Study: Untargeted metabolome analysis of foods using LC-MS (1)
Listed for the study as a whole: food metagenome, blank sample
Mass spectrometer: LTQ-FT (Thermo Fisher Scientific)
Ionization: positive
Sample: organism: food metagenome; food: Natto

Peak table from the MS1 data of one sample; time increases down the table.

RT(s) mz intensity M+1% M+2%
606 275.171 1.5e6 12 -
619 390.197 1.8e6 16 -
658 705.185 2.8e6 27 15
667 543.132 2.3e7 21 11
667 1047.300 3.6e6 45 23
667 1131.262 1.4e6 42 30
670 522.203 2.3e6 20 -
672 627.093 3.6e6 22 20
677 711.054 1.9e6 24 28
677 557.147 1.3e6 22 12
687 381.079 2.7e6 13 5
691 446.260 1.9e6 - -
695 275.135 1.5e6 - -
699 490.175 2.2e6 18 -
699 652.228 1.6e6 25 -
703 260.196 4.7e6 13 -
703 504.191 4.1e6 20 -
703 602.312 2.4e6 29 -
703 616.329 1.3e6 29 -
711 276.118 1.4e6 - -
715 288.203 1.0e7 12 -
715 244.129 1.8e6 - -
722 277.103 1.8e6 - -
722 219.097 1.7e6 - -
726 358.172 1.7e6 - -
730 405.281 6.6e6 20 -
733 235.165 1.4e6 - -
737 661.351 1.3e6 25 -
741 455.187 1.8e6 19 -
741 205.118 1.3e6 - -
745 616.302 1.4e6 - -
753 545.302 2.3e6 - -
753 518.280 1.5e6 26 -
757 246.144 3.1e6 - -
757 776.378 1.7e6 41 -
760 446.260 2.1e6 19 -
764 657.355 9.8e6 35 8
768 219.134 5.5e6 9 -
768 329.181 3.9e6 31 -
768 501.229 2.0e6 - -
772 330.238 1.8e6 - -
772 233.113 1.6e6 - -
772 766.382 1.6e6 32 -
772 303.166 1.4e6 - -
776 496.287 6.6e6 24 -
779 359.265 1.5e6 - -
787 622.254 1.8e6 - -
795 247.129 3.4e6 - -
795 189.123 2.7e6 - -
799 260.196 5.2e6 - -
799 246.145 2.9e6 - -
803 260.160 4.1e6 - -
803 784.383 2.6e6 34 -
803 233.149 1.4e6 - -
807 656.323 6.3e6 - -
807 577.806 3.3e6 67 -
807 442.265 2.2e6 - -
807 570.325 1.8e6 - -
807 268.104 1.7e6 - -
807 261.144 1.6e6 - -
811 387.223 2.2e6 - -
811 572.302 1.4e6 - -
811 759.380 1.3e6 46 -
835 288.192 1.7e6 14 -
847 636.270 2.4e6 30 8
851 217.154 1.7e6 10 -
851 559.344 1.4e6 - -
862 364.207 2.1e6 15 -
866 456.281 3.6e6 24 4
866 575.303 2.0e6 28 6
1127 288.203 5.2e6 10 -
1127 260.160 2.9e6 11 -
1127 260.196 2.8e6 - -
1127 219.134 2.3e6 - -
1127 246.144 1.6e6 - -
1131 616.341 1.5e6 - -
1135 268.104 1.0e7 - -
1139 600.345 1.6e6 24 -
1139 261.144 1.6e6 - -
1143 543.324 6.0e6 - -
1147 294.181 1.4e6 - -
1150 425.212 2.2e6 19 -
1170 657.319 1.3e6 32 7
1173 567.189 7.1e6 26 5
1173 284.098 3.4e6 11 -
1175 552.179 4.8e6 26 5
1175 400.182 1.4e6 18 -
1178 537.168 1.7e6 25 -
1226 418.229 5.7e6 20 3
1257 625.329 7.0e6 33 7
1257 313.168 4.0e6 29 -
1257 463.750 2.6e6 49 -
1277 657.319 2.4e6 33 6
1290 280.129 1.5e6 15 -
1339 290.170 4.2e6 12 -
1346 543.349 4.2e6 27 5
1346 272.178 3.0e6 29 -
1346 521.234 1.5e6 29 -
1354 322.187 2.2e6 15 -
1367 784.381 1.4e6 42 12
